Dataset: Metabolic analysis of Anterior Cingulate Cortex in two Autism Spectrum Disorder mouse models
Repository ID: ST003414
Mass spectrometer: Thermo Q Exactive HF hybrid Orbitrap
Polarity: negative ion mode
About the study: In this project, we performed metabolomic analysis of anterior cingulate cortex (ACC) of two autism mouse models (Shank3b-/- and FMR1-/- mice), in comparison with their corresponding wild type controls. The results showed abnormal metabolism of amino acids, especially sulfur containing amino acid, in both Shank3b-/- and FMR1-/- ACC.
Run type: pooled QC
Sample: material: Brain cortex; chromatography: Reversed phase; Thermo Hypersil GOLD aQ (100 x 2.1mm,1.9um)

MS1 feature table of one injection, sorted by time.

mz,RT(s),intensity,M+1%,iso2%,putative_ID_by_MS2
515.8649,70,3.1e5,-,-,
597.8381,71,3.6e5,-,-,
565.0504,72,1.6e6,18,5,Uridine diphosphate glucose; C15H24N2O17P2 [M-H]-
526.8981,72,5.5e5,-,-,
542.8723,72,5.4e5,-,-,
515.8341,72,4.8e5,-,-,
611.1477,73,7.5e5,26,83,
569.9103,73,6.1e5,-,-,
553.9363,73,5.4e5,-,-,
596.9487,73,4.2e5,29,30,
580.9736,73,3.8e5,-,-,
689.8694,73,2.9e5,-,-,
558.9916,73,2.9e5,-,-,
606.0779,74,1.1e6,19,6,
580.1297,78,5.6e5,18,-,
749.1564,78,3.6e5,-,-,
615.1130,78,3.5e5,36,44,
564.1556,78,3.5e5,-,-,
596.1038,78,3.3e5,-,-,
733.1822,78,3.0e5,-,-,
621.1674,79,1.8e6,20,17,
637.1417,79,1.2e6,-,-,
550.1188,79,1.1e6,14,16,
605.1935,79,1.1e6,-,-,
790.1947,79,9.6e5,-,-,
577.0476,79,8.8e5,14,23,
648.0961,79,8.2e5,20,25,
774.2206,79,7.8e5,-,-,
561.0735,79,7.7e5,16,17,
719.1455,79,7.5e5,23,25,
632.1221,79,7.1e5,19,16,
566.0928,79,6.9e5,15,23,
703.1714,79,6.5e5,-,-,
534.1447,79,6.0e5,17,-,
659.0511,79,5.7e5,16,24,
730.0999,79,5.3e5,20,25,
806.1686,79,4.7e5,-,-,
746.0737,79,4.7e5,-,-,
675.0247,79,4.6e5,18,31,
505.9990,79,4.5e5,13,23,
801.1490,79,4.5e5,-,-,
817.1229,79,4.2e5,-,-,
588.0754,79,4.2e5,16,-,
593.0215,79,3.7e5,-,-,
664.0695,79,3.6e5,-,-,
714.1259,79,3.5e5,21,-,
828.0786,79,3.5e5,24,37,
757.0287,79,3.4e5,22,33,
545.0996,79,3.3e5,20,15,
643.0770,79,3.2e5,19,25,
735.1198,79,3.2e5,-,-,
812.1049,79,3.0e5,-,-,
616.1482,79,2.9e5,39,-,
619.1403,80,5.8e5,-,-,
588.0026,80,3.7e5,17,24,
548.0920,80,3.1e5,-,-,
603.9765,81,3.4e5,15,33,
614.9309,84,5.4e5,15,30,
516.9529,84,4.7e5,14,25,
598.9570,84,4.0e5,17,26,
630.9050,84,3.9e5,17,39,
712.9090,84,3.0e5,18,42,
532.9271,85,4.3e5,17,31,
513.9328,85,7.3e5,36,19,
512.9347,86,3.8e5,-,-,
529.9069,86,4.5e5,40,27,
784.1506,429,9.5e5,32,8,
991.4935,537,5.6e5,11,-,
991.8949,537,3.9e5,3,-,
991.2935,538,4.1e5,31,-,
991.6942,538,5.2e5,6,-,
511.0887,725,6.9e5,32,7,
555.0961,725,4.1e5,38,13,
585.0179,725,3.2e5,44,16,
993.2717,742,1.1e6,-,-,
990.9222,742,3.5e5,-,-,
932.6522,742,3.4e5,-,-,
988.7459,742,3.1e5,-,-,
993.0951,743,6.9e5,-,-,
888.7163,743,6.1e5,31,-,
801.2698,743,5.3e5,-,-,
937.8115,743,4.6e5,-,-,
996.5614,743,4.5e5,-,-,
935.7047,743,4.2e5,-,-,
990.9825,743,4.2e5,50,-,
991.0988,743,3.8e5,-,-,
803.7415,743,3.1e5,-,-,
987.5728,743,3.0e5,-,-,
989.2170,743,3.0e5,-,-,
885.5620,743,1.1e6,-,-,
986.4566,743,8.3e5,44,15,
937.9228,743,8.3e5,21,-,
888.6108,743,6.3e5,-,-,
996.6792,743,3.6e5,-,-,
996.7971,743,3.6e5,-,-,
798.4159,743,3.6e5,-,-,
764.8027,743,3.1e5,-,-,
798.3682,743,2.9e5,38,-,
941.4756,743,2.9e5,-,-,
993.1542,743,8.0e5,-,-,
993.3897,743,7.9e5,-,-,
937.8667,743,5.7e5,75,-,
989.6275,743,4.4e5,72,-,
986.9876,743,4.2e5,74,-,
801.3176,743,4.0e5,-,-,
838.7371,743,3.7e5,-,-,
996.8559,743,3.6e5,-,-,
843.9293,743,3.6e5,72,-,
990.4527,743,3.1e5,-,-,
990.0413,743,1.3e6,23,21,
885.7203,743,1.3e6,30,-,
934.9274,743,1.3e6,17,-,
885.6672,743,1.1e6,21,-,
934.7600,743,1.1e6,-,-,
986.6338,743,1.1e6,-,-,
882.7243,743,9.4e5,19,-,
934.7045,743,9.1e5,-,-,
841.1330,743,6.2e5,80,-,
888.5579,743,5.6e5,-,-,
992.9768,743,5.4e5,34,-,
931.5412,743,5.2e5,56,-,
844.2802,743,5.2e5,-,-,
798.4641,743,5.2e5,-,-,
988.9827,743,5.0e5,-,-,
882.9356,743,3.9e5,-,-,
844.0793,743,3.8e5,-,-,
990.3935,743,3.7e5,-,-,
985.6293,743,3.6e5,-,-,
886.0349,743,3.5e5,-,-,
988.8052,743,3.5e5,-,-,
986.2785,743,3.3e5,93,-,
801.4132,743,3.2e5,-,-,
935.8706,743,3.1e5,-,-,
891.5537,743,3.1e5,-,-,
762.1241,743,3.0e5,-,-,
843.2307,743,3.0e5,-,-,
762.1702,743,3.0e5,-,-,
935.4259,743,2.9e5,73,-,
989.1579,743,2.9e5,-,-,
989.9236,744,1.4e6,-,-,
989.8642,744,1.3e6,26,-,
885.6147,744,1.1e6,28,22,
888.7695,744,6.0e5,-,-,
882.4600,744,5.6e5,56,-,
888.8217,744,4.9e5,-,-,
938.3127,744,4.3e5,-,-,
932.0978,744,3.9e5,67,-,
986.3369,744,3.7e5,-,-,
936.8688,744,3.6e5,-,-,
804.0286,744,3.3e5,-,-,
888.3471,744,2.9e5,-,-,
884.9826,744,2.9e5,-,-,
885.2982,744,2.9e5,-,-,
989.7460,744,1.1e6,-,-,
931.7088,744,9.6e5,48,22,
990.2185,744,9.6e5,18,32,
888.4528,744,8.9e5,-,-,
938.1454,744,8.7e5,-,-,
935.1500,744,7.9e5,-,-,
986.8695,744,7.7e5,-,-,
986.9285,744,7.3e5,-,-,
841.3837,744,6.9e5,-,-,
938.2011,744,6.1e5,24,-,
885.4034,744,6.1e5,-,-,
990.3352,744,5.6e5,-,-,
844.1797,744,5.4e5,-,-,
885.9829,744,4.8e5,37,-,
996.6208,744,4.1e5,-,-,
993.7422,744,3.9e5,-,-,
934.5373,744,3.8e5,72,-,
941.1960,744,3.7e5,-,-,
803.8851,744,3.6e5,-,-,
844.3303,744,3.5e5,-,-,
801.1267,744,3.5e5,-,-,
933.8708,744,3.3e5,-,-,
764.7577,744,3.3e5,-,-,
847.2260,744,3.2e5,-,-,
838.1847,744,3.1e5,126,-,
930.7056,744,3.0e5,-,-,
940.9743,744,2.9e5,125,-,
989.9822,744,1.7e6,-,-,
934.8715,744,1.5e6,-,-,
993.3308,744,1.1e6,-,-,
882.6189,744,1.1e6,-,-,
986.6929,744,1.1e6,25,25,
935.0942,744,1.0e6,14,-,
882.5657,744,9.1e5,23,-,
986.8108,744,8.7e5,-,-,
931.7644,744,8.7e5,-,-,
938.0339,744,8.2e5,21,-,
841.3337,744,7.3e5,-,-,
885.8782,744,6.2e5,-,-,
932.0425,744,5.5e5,84,-,
798.5593,744,5.3e5,-,-,
885.3511,744,4.3e5,45,-,
935.2610,744,4.2e5,-,-,
883.0402,744,4.0e5,-,-,
992.2710,744,4.0e5,-,-,
803.7897,744,3.8e5,-,-,
992.0968,744,3.7e5,-,-,
